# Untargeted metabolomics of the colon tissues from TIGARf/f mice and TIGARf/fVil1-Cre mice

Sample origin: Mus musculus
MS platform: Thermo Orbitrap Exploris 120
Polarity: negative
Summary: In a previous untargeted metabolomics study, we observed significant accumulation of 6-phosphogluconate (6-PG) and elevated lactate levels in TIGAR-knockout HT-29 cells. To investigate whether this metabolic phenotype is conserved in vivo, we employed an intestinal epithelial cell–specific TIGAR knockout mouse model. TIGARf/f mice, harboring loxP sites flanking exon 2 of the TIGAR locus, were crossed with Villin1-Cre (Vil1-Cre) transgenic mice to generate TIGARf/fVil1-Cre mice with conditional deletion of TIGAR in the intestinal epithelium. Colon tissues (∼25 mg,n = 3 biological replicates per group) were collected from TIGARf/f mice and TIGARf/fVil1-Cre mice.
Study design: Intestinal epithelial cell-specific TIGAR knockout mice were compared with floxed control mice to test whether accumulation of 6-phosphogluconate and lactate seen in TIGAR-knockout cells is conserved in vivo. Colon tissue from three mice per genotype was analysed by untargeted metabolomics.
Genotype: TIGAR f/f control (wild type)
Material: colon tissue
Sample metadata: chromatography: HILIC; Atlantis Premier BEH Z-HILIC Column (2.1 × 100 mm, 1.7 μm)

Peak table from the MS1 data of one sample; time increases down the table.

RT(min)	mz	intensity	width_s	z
2.69	260.0574	1.3e6	2	1
2.69	87.0088	6.0e5	1	-
2.69	83.0251	5.2e5	6	-
2.69	274.0569	4.3e5	4	1
2.69	103.0401	2.5e6	1	-
2.69	248.0824	1.4e6	2	1
2.69	71.0139	7.7e5	8	-
2.70	130.0874	1.7e6	7	-
2.70	263.0943	6.9e5	2	-
2.70	318.1003	3.8e5	7	-
2.70	146.9660	2.2e6	4	-
2.71	115.0207	2.2e6	2	1
2.71	87.0088	2.3e6	2	-
2.72	174.0020	1.0e6	8	-
2.72	217.0120	6.7e5	6	-
2.73	269.0667	6.4e5	4	-
2.73	115.0207	3.7e6	4	-
2.73	114.0243	9.6e5	6	-
2.73	397.0728	4.6e5	2	-
2.73	173.9626	3.6e5	2	-
2.74	71.0139	3.1e6	5	-
2.74	243.9680	4.0e5	7	-
2.74	291.0572	1.5e6	5	1
2.74	293.0334	9.5e5	3	-
2.74	261.0466	5.9e5	8	-
2.74	307.0348	4.7e5	4	-
2.74	223.0092	3.6e5	4	-
2.75	130.0509	7.2e5	2	-
2.75	203.0866	2.2e6	5	-
2.75	80.9168	6.4e5	2	-
2.75	203.0740	3.4e5	5	-
2.76	104.0434	4.5e5	4	-
2.76	222.0120	3.4e5	4	-
2.76	303.0811	1.5e6	3	1
2.76	146.0823	8.2e5	4	-
2.76	222.0156	4.6e5	4	-
2.76	78.9189	3.9e5	4	-
2.76	437.2137	3.9e5	2	-
2.77	330.1171	1.1e6	5	1
2.77	316.1210	6.5e5	3	-
2.77	403.0705	4.6e5	2	-
2.77	115.0207	2.7e6	1	-
2.77	215.0537	5.5e5	4	-
2.78	200.0612	1.5e6	7	-
2.78	130.0510	8.4e5	4	-
2.78	313.0518	4.4e5	3	-
2.78	251.0972	4.1e5	6	-
2.78	345.2277	3.9e5	9	-
2.78	188.0507	3.7e5	4	-
2.78	247.0631	3.4e5	7	-
2.78	134.0472	3.5e5	10	-
2.79	187.0487	1.9e6	2	-
2.79	187.0442	1.9e6	2	-
2.80	111.0200	5.2e5	24	-
2.80	171.0275	9.2e5	8	-
2.80	112.0517	6.1e5	3	-
2.81	171.0150	8.0e5	7	1
2.81	116.0717	6.4e5	4	-
2.82	171.0275	9.6e5	3	-
2.82	124.9914	7.1e5	1	-
2.82	320.1159	5.4e5	4	1
2.82	247.0460	9.3e5	3	1
2.82	174.0020	8.5e5	3	-
2.83	160.0615	7.5e5	1	-
2.84	222.0983	1.2e6	2	-
2.84	146.9660	9.0e5	3	-
2.84	277.0737	8.9e5	6	-
2.84	142.9986	6.0e5	5	-
2.85	141.0170	2.2e6	2	-
2.85	201.0381	1.3e6	2	-
2.85	160.0615	1.2e6	1	-
2.85	71.0139	6.4e5	3	-
2.85	179.0561	5.3e5	3	-
2.85	223.0396	4.5e5	2	-
2.85	73.0295	3.6e6	1	1
2.85	186.0456	3.1e6	1	-
2.85	124.9914	3.3e6	3	1
2.85	129.0194	1.0e6	4	-
2.85	200.0612	1.0e6	3	1
2.85	88.0404	8.7e5	2	-
2.85	258.0750	6.7e5	4	-
2.85	157.0618	5.9e5	2	-
2.85	410.1471	4.2e5	3	-
2.86	215.0537	5.1e5	4	-
2.86	184.0727	5.1e5	2	-
2.86	185.0431	4.3e5	2	-
2.86	203.0231	3.8e5	5	-
2.86	168.9894	8.1e5	8	1
2.86	146.0823	5.0e5	1	-
2.86	116.0353	5.0e5	1	-
2.86	326.0882	4.5e5	4	1
2.87	101.0244	4.2e5	5	-
2.87	113.0721	3.7e5	3	-
2.87	142.9986	7.3e5	3	-
2.87	215.0733	6.1e5	2	-
2.87	171.0275	5.3e5	3	-
2.87	160.9914	3.4e5	2	-
2.88	209.0667	3.7e5	5	-
2.88	215.0328	5.3e5	5	1
2.89	146.0823	8.9e5	2	1
2.89	402.1169	4.6e5	4	-
2.89	217.1194	4.5e5	3	1
2.89	217.0030	8.6e5	6	-
2.89	179.0561	8.5e5	4	1
2.89	367.1049	6.5e5	4	1
2.89	112.0517	6.4e5	7	-
2.89	71.0139	6.3e5	2	-
2.90	129.0194	1.1e6	4	-
2.90	429.1359	9.7e5	5	1
2.90	141.0170	3.0e6	4	-
2.90	119.0350	2.3e6	2	1
2.90	122.9758	4.4e5	9	-
2.90	75.0088	3.7e5	5	-
2.90	99.0088	3.6e5	5	-
2.90	116.0354	1.5e6	4	-
2.90	130.0874	1.2e6	3	-
2.90	146.9660	8.3e5	2	-
2.90	74.0248	6.8e5	5	-
2.90	83.0251	5.3e5	6	-
2.91	142.9986	6.0e5	7	-
2.91	282.0290	4.6e5	3	-
2.91	171.0275	4.5e5	4	-
2.91	98.0247	4.3e5	2	-
2.92	141.0170	3.1e6	4	1
2.92	245.0392	1.1e6	3	1
2.92	481.2077	8.6e5	4	1
2.93	201.0255	3.5e6	5	1
2.93	160.0615	2.6e6	3	1
2.93	116.0717	2.3e6	1	-
2.93	74.0248	9.3e5	3	-
2.93	83.0251	5.8e5	3	-
2.93	98.0248	4.8e5	3	-
2.93	202.0263	4.2e5	14	-
2.94	130.0874	9.8e5	2	-
2.94	217.0030	8.5e5	7	-
2.95	128.0717	6.0e5	1	-
2.95	85.0044	6.0e5	20	-
2.95	139.9845	3.4e5	1	-
2.96	103.0401	1.1e6	1	-
2.96	90.0279	8.3e5	1	-
2.97	116.9286	3.8e5	4	-
2.97	199.0377	1.2e6	2	1
2.97	130.0874	9.4e5	6	-
2.97	243.0180	8.2e5	5	1
2.97	129.0194	6.9e5	2	-
2.98	103.0401	1.1e6	2	-
2.98	203.0231	4.7e5	4	-
2.99	300.0395	2.6e6	4	1
2.99	141.0170	2.5e6	6	-
2.99	187.0419	2.1e6	2	-
2.99	128.0717	1.3e6	3	-
2.99	150.0231	3.9e5	3	-
2.99	117.0753	1.3e6	1	1
2.99	119.0350	8.9e5	2	-
2.99	85.0043	6.3e5	4	-
3.00	198.0748	1.3e6	7	1
3.00	168.9894	7.2e5	3	-
3.01	159.0663	9.6e5	2	1
3.01	103.0401	9.6e5	4	-
3.01	255.1327	7.0e5	5	1
3.01	258.0833	6.1e5	6	1
3.01	111.0200	4.1e5	4	-
3.02	88.0404	7.9e5	2	-
3.02	87.0088	7.2e5	4	1
3.02	119.0351	6.1e5	1	-
3.02	141.9804	5.0e5	4	-
3.03	187.0419	1.8e6	4	-
3.03	206.0458	9.9e5	1	-
3.03	481.2077	9.5e5	6	1
3.03	129.0195	7.5e5	2	-
3.03	189.0404	5.3e5	1	-
3.03	119.0350	5.1e5	2	-
3.03	161.0455	3.8e5	2	-
3.03	130.0510	3.5e5	3	-
3.04	350.1087	1.4e6	3	1
3.04	224.9621	1.2e6	6	-
3.04	283.0783	5.7e5	3	-
3.04	162.0560	1.7e6	1	-
3.04	90.0279	5.7e5	3	-
3.04	160.0404	4.5e5	1	-
3.04	301.0566	4.4e5	3	1
3.05	88.0404	7.4e5	7	1
3.05	141.9804	5.7e5	2	-
3.05	146.9661	1.6e6	2	-
3.05	495.1699	1.4e6	7	1
3.05	99.0088	6.0e5	3	1
3.05	256.0594	5.7e5	4	1
3.05	83.0251	5.6e5	6	-
3.06	162.0560	3.2e6	2	1
3.06	160.0404	7.1e5	2	-
3.06	112.0517	6.2e5	6	-
3.07	190.0438	2.5e6	1	1
3.07	174.0170	1.9e6	2	1
3.07	99.0088	8.3e5	1	-
3.07	215.1289	5.1e5	2	1
3.07	288.9657	5.0e5	2	-
3.08	87.0451	3.0e6	1	1
3.08	274.0181	8.3e5	2	1
3.08	114.0561	6.3e5	1	-
3.09	112.0517	6.2e5	1	-
